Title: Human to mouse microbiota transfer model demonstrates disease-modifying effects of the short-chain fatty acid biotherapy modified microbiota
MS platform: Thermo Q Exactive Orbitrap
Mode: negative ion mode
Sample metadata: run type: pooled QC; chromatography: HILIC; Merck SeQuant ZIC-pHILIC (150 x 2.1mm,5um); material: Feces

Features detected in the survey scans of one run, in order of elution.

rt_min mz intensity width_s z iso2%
11.17 284.0446 8.7e5 16 - -
11.17 191.0826 7.5e5 16 - -
11.17 347.1143 5.6e5 26 - -
11.17 189.0332 5.5e5 18 - -
11.17 291.0720 5.1e5 18 - -
11.19 309.1068 1.0e6 19 - -
11.19 178.0729 5.9e5 21 - -
11.19 197.0931 5.3e5 17 - -
11.19 199.0612 4.2e5 28 - -
11.19 152.0355 2.9e5 24 - -
11.21 281.1143 7.2e5 36 - -
11.21 296.1000 5.3e5 29 - -
11.21 117.0193 3.9e5 26 - -
11.22 273.0615 1.5e6 39 - -
11.22 157.0506 1.2e6 36 - -
11.22 446.1779 8.3e5 16 - -
11.22 167.0019 8.1e5 13 - -
11.22 323.1237 4.5e5 17 - -
11.22 288.0817 3.6e5 32 - -
11.22 324.1049 3.2e5 31 - -
11.22 243.0617 2.7e5 23 - -
11.24 202.0179 2.8e6 17 - -
11.24 139.0071 2.4e6 15 - -
11.24 248.1227 8.3e5 17 - -
11.24 219.0510 8.1e5 28 - -
11.24 165.0767 5.1e5 16 - -
11.24 513.1385 3.2e5 20 - -
11.24 427.1389 2.9e5 15 - -
11.25 244.0494 1.6e6 14 - -
11.25 319.0608 1.0e6 16 - -
11.25 217.1193 4.5e5 14 - -
11.25 181.0177 3.9e5 16 - -
11.25 172.0252 2.6e5 19 - -
11.27 470.1867 3.0e5 27 - -
11.27 401.0738 2.9e5 18 - -
11.27 236.1138 2.7e5 8 - -
11.28 122.9757 7.4e5 15 - -
11.28 350.1209 5.8e5 33 - -
11.28 413.1669 4.6e5 19 - -
11.28 153.0193 3.4e5 22 - -
11.28 325.0978 3.0e5 14 - -
11.30 319.0821 1.4e6 18 - -
11.30 449.1292 8.3e5 24 - -
11.30 159.0376 4.5e5 14 - -
11.30 292.0819 4.2e5 32 - -
11.30 239.0571 4.2e5 28 - -
11.30 180.0279 4.1e5 17 - -
11.30 212.0674 3.4e5 29 - -
11.30 196.0284 2.6e5 14 - -
11.31 189.0880 1.2e6 26 - -
11.31 421.1351 1.1e6 33 - -
11.31 333.0962 6.1e5 13 - -
11.31 177.0767 5.7e5 21 - -
11.31 355.1012 4.4e5 23 - -
11.31 156.0778 3.2e5 12 - -
11.31 168.0666 3.0e5 30 - -
11.33 166.0544 1.4e6 236 - -
11.33 269.1143 1.1e6 28 - -
11.33 205.0351 8.0e5 32 - -
11.33 176.0023 7.6e5 15 - -
11.33 210.0772 7.3e5 19 - -
11.33 188.0564 6.0e5 26 - -
11.33 397.1861 4.1e5 16 - -
11.33 292.1664 3.0e5 18 - -
11.36 201.0516 1.6e6 16 - -
11.36 262.0719 3.4e5 16 - -
11.36 355.1503 2.9e5 27 - -
11.37 329.2192 4.4e5 36 - -
11.37 273.0810 3.7e5 22 - -
11.37 150.0558 3.0e5 12 - -
11.37 261.0984 2.7e5 36 - -
11.39 282.0290 9.2e5 14 - -
11.39 219.0874 5.4e5 19 - -
11.39 193.0175 3.8e5 14 - -
11.39 343.1169 3.1e5 14 - -
11.39 255.0874 2.7e5 38 - -
11.40 399.1770 3.0e5 27 - -
11.42 408.1158 6.2e5 17 - -
11.42 154.0574 3.6e5 14 - -
11.42 349.1145 3.2e5 16 - -
11.43 172.0979 2.2e6 39 1 -
11.43 300.1207 1.6e6 39 1 -
11.43 257.0665 1.0e6 35 - -
11.43 244.0825 9.6e5 63 - -
11.43 219.0985 3.2e5 44 - -
11.45 239.0924 2.9e6 43 - -
11.45 187.0248 3.6e5 31 - -
11.46 184.0728 4.0e5 20 - -
11.48 389.1729 8.4e5 18 - -
11.48 223.0460 4.0e5 16 - -
11.48 236.0235 3.4e5 17 - -
11.48 284.1255 2.8e5 38 - -
11.49 209.0125 7.8e5 28 - -
11.49 199.0248 3.7e5 18 - -
11.49 515.3272 3.3e5 20 - -
11.49 275.1252 3.1e5 25 - -
11.49 169.0177 2.9e5 13 - -
11.49 193.0353 2.9e5 28 - -
11.51 232.0826 1.2e6 54 - -
11.51 172.0615 1.1e6 28 - -
11.51 185.0931 5.9e5 25 - -
11.51 325.1535 4.3e5 26 - -
11.51 345.0982 2.9e5 27 - -
11.53 327.0720 1.5e6 17 1 -
11.53 292.0496 1.2e6 15 - -
11.53 143.0587 3.6e5 11 - -
11.53 325.0898 2.7e5 21 - -
11.54 150.0415 4.2e5 24 - -
11.54 87.0087 3.7e5 48 - -
11.54 206.0747 3.2e5 23 - -
11.56 259.1299 2.7e6 47 - -
11.56 343.1626 2.0e6 18 1 7
11.56 514.3246 1.0e6 25 - -
11.56 353.0840 4.8e5 17 - -
11.56 203.0132 4.1e5 15 - -
11.56 239.0675 3.4e5 17 - -
11.56 184.0979 3.2e5 12 - -
11.56 225.0644 2.8e5 22 - -
11.57 171.0411 1.2e6 18 - -
11.57 202.0357 4.1e5 15 - -
11.59 216.1135 2.3e6 17 - -
11.59 173.0567 1.8e6 21 - -
11.59 197.0455 1.0e6 19 - -
11.59 313.1040 7.3e5 19 - -
11.59 310.0940 5.0e5 52 - -
11.59 285.0943 3.1e5 19 - -
11.59 191.0197 3.0e5 22 - -
11.60 256.1667 5.9e5 16 - -
11.60 416.0865 5.3e5 13 - -
11.60 260.1336 3.9e5 21 - -
11.60 170.0570 3.7e5 17 - -
11.60 202.1196 3.2e5 16 - -
11.62 283.0786 1.2e6 15 - -
11.62 249.1091 3.6e5 16 - -
11.62 346.0801 3.1e5 12 - -
11.65 128.0351 2.3e6 43 1 -
11.65 147.0298 1.4e6 17 - -
11.65 187.1087 1.2e6 15 - -
11.65 329.1019 6.4e5 16 - -
11.65 121.0293 5.1e5 18 - -
11.65 275.0893 4.2e5 46 - -
11.65 268.0943 3.0e5 22 - -
11.66 321.0611 6.3e5 15 1 -
11.66 160.0979 3.6e5 14 - -
11.66 391.1248 3.2e5 42 - -
11.66 301.0537 3.0e5 43 - -
11.68 266.0895 2.6e6 25 - -
11.68 129.0193 9.3e5 16 - -
11.68 320.0785 3.3e5 32 - -
11.69 167.0349 3.4e5 21 - -
11.69 511.1773 3.1e5 28 - -
11.69 228.0514 3.0e5 38 - -
11.69 223.0720 3.0e5 25 - -
11.71 222.0983 1.2e6 20 - -
11.71 172.9913 6.7e5 17 - -
11.72 455.1666 3.2e5 34 - -
11.72 138.0674 3.0e5 17 - -
11.74 347.1459 1.1e6 21 - -
11.74 334.1139 3.3e5 57 - -
11.75 267.0723 2.3e6 20 - -
11.75 272.0892 1.1e6 20 - -
11.75 198.0884 5.7e5 19 - -
11.75 217.0358 4.3e5 27 - -
11.75 415.1744 3.2e5 41 - -
11.77 153.0392 2.6e6 16 2 -
11.77 133.0506 9.9e5 27 - -
11.77 387.1880 3.0e5 61 - -
11.79 306.1194 7.7e5 97 - -
11.79 313.0564 5.1e5 25 - -
11.79 269.0784 4.2e5 17 - -
11.79 138.0560 3.7e5 90 - -
11.79 295.0489 3.2e5 14 - -
11.79 306.0650 2.9e5 36 - -
11.80 318.0830 2.7e6 21 - -
11.80 87.0087 3.7e5 35 - -
11.80 339.1922 3.6e5 17 - -
11.80 416.2142 3.4e5 18 - -
11.80 289.0565 3.1e5 23 - -
11.80 325.1149 3.0e5 29 - -
11.82 211.0723 3.9e5 23 - -
11.82 414.1396 3.7e5 32 - -
11.82 375.1405 3.0e5 50 - -
11.82 180.0415 3.0e5 16 - -
11.83 274.1410 1.9e6 16 1 -
11.83 225.0991 9.9e5 16 - -
11.83 329.1472 9.1e5 21 - -
11.85 286.1886 7.7e5 31 - -
11.85 349.1617 4.3e5 16 - -
11.85 123.0451 3.2e5 23 - -
11.85 173.0080 3.0e5 13 - -
11.86 319.1150 8.8e5 17 - -
11.86 399.1513 4.5e5 60 - -
11.86 432.1500 4.0e5 75 - -
11.86 332.1467 3.7e5 59 - -
11.86 371.1447 3.0e5 50 - -
11.88 220.0395 1.7e6 14 - -
11.88 258.1096 5.3e5 40 - -
11.88 227.0673 2.9e5 38 - -
11.88 309.0822 2.6e5 30 - -
11.89 273.1091 1.0e6 75 - -
11.89 215.0926 8.5e5 94 - -
11.89 342.1183 4.8e5 23 - -
11.89 226.0386 2.9e5 48 - -
11.89 290.1153 2.8e5 21 - -
11.89 135.0451 2.8e5 26 - -
11.89 311.0764 2.6e5 17 - -
11.91 299.1002 1.2e6 34 - -
11.91 311.1371 4.0e5 18 - -
11.91 299.1244 3.4e5 18 - -
11.92 251.0773 2.4e6 50 - -
11.92 346.1619 4.9e5 29 - -
11.92 178.0439 3.3e5 22 - -
11.92 453.1504 3.2e5 28 - -
11.92 119.0493 3.0e5 26 - -
11.92 515.1982 2.8e5 78 - -
11.94 581.1827 1.7e6 14 - -
11.94 431.0824 9.0e5 24 - -
11.94 121.0506 7.5e5 16 - -
11.94 187.0610 6.3e5 28 - -
11.94 290.1223 5.3e5 56 - -
11.94 290.0615 4.1e5 14 - -
11.94 221.0235 3.3e5 33 - -
11.94 323.0826 2.6e5 13 - -
11.95 317.0813 1.5e6 14 - -
11.95 293.0880 8.0e5 109 - -
11.95 250.0391 7.7e5 18 - -
11.95 373.1733 7.2e5 79 - -
11.95 152.9958 4.3e5 17 - -
11.95 456.1719 3.0e5 54 - -
11.95 251.0562 2.8e5 57 - -
11.97 425.1678 6.7e5 18 - -
11.97 317.1351 3.6e5 33 - -
11.97 220.0618 2.9e5 17 - -
11.97 226.0829 2.7e5 14 - -
11.98 187.0359 1.9e6 14 - -
11.98 252.0733 1.9e6 16 - -
11.98 173.0818 1.5e6 47 - -
11.98 214.0720 1.1e6 22 - -
11.98 582.1854 6.0e5 15 1 -
11.98 312.0701 6.0e5 61 - -
11.98 298.1049 4.6e5 31 - -
11.98 614.1923 4.1e5 17 - -
11.98 368.0984 2.6e5 30 - -
12.00 203.0325 1.3e6 16 - -
12.00 271.0937 7.2e5 30 - -
12.00 178.0509 6.6e5 17 - -
12.00 232.0283 5.6e5 20 - -
12.00 415.1741 3.9e5 9 - -
12.00 170.5618 2.9e5 22 - -
12.00 146.0822 2.9e5 34 - -
12.01 238.0581 1.4e6 17 - -
12.01 176.0352 7.0e5 15 - -
12.01 113.0356 4.0e5 28 - -
12.01 290.0346 3.3e5 16 - -
12.03 222.0406 2.1e6 16 - -
12.03 150.0557 3.9e5 15 - -
12.03 108.0454 3.5e5 26 - -
12.03 415.1800 3.1e5 17 - -
12.03 274.0561 2.9e5 14 - -
12.03 240.0535 2.7e5 26 - -
12.04 354.1047 5.6e5 24 - -
12.04 213.0769 4.0e5 42 - -
12.04 470.1511 3.9e5 36 - -
12.04 345.2140 2.9e5 64 - -
12.04 161.0090 2.7e5 17 - -
12.04 282.2520 2.6e5 26 - -
12.06 162.0308 9.0e5 25 - -
12.06 243.0621 2.9e5 34 - -
12.07 440.1406 6.7e5 25 1 -
12.07 193.0174 2.8e5 12 - -
12.09 258.1822 9.1e5 29 - -
12.09 140.0352 3.2e5 12 - -
12.09 223.0443 2.8e5 16 - -
12.11 244.0461 2.0e6 15 - -
12.11 239.1034 8.2e5 25 - -
12.11 186.0767 7.3e5 29 - -
12.11 89.0241 4.9e5 22 - -
12.11 147.0662 2.8e5 14 - -
12.12 204.0298 1.6e6 25 - -
12.12 243.1238 8.8e5 51 - -
12.12 185.0567 7.8e5 14 - -
12.12 421.1345 5.8e5 19 - -
12.12 149.0331 5.5e5 19 - -
12.12 160.0402 3.9e5 25 - -
12.12 317.0994 3.0e5 139 - -
12.12 407.1631 2.9e5 51 - -
12.12 162.0771 2.7e5 15 - -
12.14 203.0672 2.4e6 26 1 -
12.14 316.1155 1.4e6 28 - -
12.14 119.0348 1.3e6 24 - -
12.14 361.1260 1.0e6 42 1 -
12.14 206.0669 4.7e5 28 - -
12.14 353.1464 4.2e5 29 - -
12.14 184.9679 4.1e5 179 - -
12.14 315.2036 2.6e5 20 - -
12.15 149.0355 5.9e5 8 - -
12.15 284.0764 5.4e5 96 - -
12.15 345.1094 3.6e5 23 - -
12.15 306.0885 3.2e5 17 - -
12.15 192.0424 3.1e5 22 - -
12.15 149.0615 2.8e5 11 - -
12.17 302.1072 1.5e6 21 - -
12.17 203.0924 1.2e6 45 - -
12.17 227.0559 6.8e5 50 - -
12.17 240.0875 5.8e5 50 - -
12.17 308.1007 5.1e5 27 - -
12.17 237.0880 4.6e5 20 - -
12.17 277.1159 2.9e5 15 - -
12.17 488.1067 2.7e5 13 - -
12.18 179.0351 1.5e6 20 - -
12.18 276.1086 1.2e6 62 - -
12.18 372.0255 9.1e5 17 - -
12.18 171.0282 4.3e5 25 - -
12.18 248.0592 3.4e5 50 - -
12.20 244.0938 6.7e5 21 - -
12.20 337.0937 6.4e5 18 - -
12.20 316.0661 5.9e5 22 - -
12.20 246.1094 3.0e5 41 - -
12.21 381.0280 1.1e6 19 1 60
12.21 190.0544 6.0e5 23 - -
12.21 395.1202 5.5e5 25 - -
12.21 240.0990 4.7e5 37 - -
12.21 347.0957 4.2e5 17 - -
12.21 385.0237 4.2e5 21 - -
12.23 128.0716 1.2e6 17 - -
12.23 149.0659 8.9e5 6 - -
12.23 569.1141 8.2e5 20 - -
12.23 131.0348 7.5e5 36 - -
12.23 219.0509 5.5e5 29 - -
12.23 149.0288 4.6e5 8 - -
12.23 207.0080 3.5e5 14 - -
12.24 409.0419 7.4e5 50 - -
12.24 197.0048 3.4e5 6 - -
12.24 157.0617 3.1e5 26 - -
12.24 331.1151 2.9e5 37 - -
12.26 145.0617 4.9e5 24 - -
12.26 269.1257 4.3e5 18 - -
12.26 315.0854 3.0e5 29 - -
12.27 333.1457 8.8e5 14 - -
12.27 329.1115 5.4e5 19 - -
12.27 372.2245 5.2e5 24 - -
12.27 328.1158 4.6e5 37 - -
12.27 302.0454 4.0e5 13 - -
12.27 284.1256 2.9e5 34 - -
12.29 188.0928 4.6e5 46 - -
12.29 259.0714 4.6e5 15 - -
12.30 275.0770 2.6e6 20 1 -
12.30 389.0568 1.4e6 33 - -
12.30 295.0873 1.3e6 22 - -
12.30 272.1248 1.1e6 15 - -
12.30 205.0828 6.0e5 30 - -
12.30 385.0923 4.4e5 18 - -
12.30 268.0131 3.9e5 17 - -
12.30 198.0771 3.6e5 45 - -
12.30 287.1369 3.5e5 15 - -
12.30 408.1510 3.2e5 44 - -
12.30 234.0616 3.0e5 30 - -
12.32 181.0176 6.8e5 15 - -
12.32 219.0317 4.3e5 11 - -
12.32 369.1780 3.3e5 15 - -
12.32 396.1284 2.8e5 26 - -
12.33 258.0615 5.4e5 57 - -
12.33 166.9573 3.7e5 176 - -
12.33 143.0461 2.9e5 28 - -
12.35 176.0564 5.3e5 25 - -
12.35 293.0688 4.8e5 14 - -
12.35 255.0391 4.3e5 11 - -
12.35 209.0124 4.2e5 29 - -
12.35 233.0777 3.0e5 15 - -
12.36 160.0614 1.5e6 28 - -
12.36 511.0850 1.3e6 17 1 -
12.36 239.1149 1.2e6 17 - -
12.36 204.0513 7.4e5 33 - -
12.36 254.0777 6.0e5 24 - -
12.36 386.2405 4.4e5 22 - -
12.36 199.0723 3.0e5 44 - -
12.36 366.1388 2.7e5 34 - -
12.36 326.0882 2.7e5 24 - -
12.38 355.1623 2.9e5 20 - -
12.39 122.0854 1.5e6 16 - -
12.39 401.1678 6.7e5 30 - -
12.39 152.9862 6.2e5 15 - -
12.39 387.1401 5.1e5 28 - -
12.39 344.1462 3.3e5 44 - -
12.41 117.0749 7.1e5 18 - -
12.41 338.1102 4.1e5 24 - -
12.41 458.1523 3.3e5 14 - -
12.41 282.0606 2.9e5 38 - -
12.41 290.0614 2.7e5 15 - -
12.42 216.0988 1.6e6 20 - -
12.42 171.0410 1.5e6 25 - -
12.42 269.0675 6.9e5 28 - -
12.42 283.0680 4.5e5 15 - -
12.42 582.1859 3.1e5 14 - -
12.42 306.0649 2.6e5 20 - -
12.44 187.1087 1.5e6 17 - -
12.44 563.1398 1.2e6 26 1 -
12.44 210.0778 6.2e5 26 - -
12.44 309.0614 4.3e5 21 - -
12.44 315.1196 3.9e5 41 - -
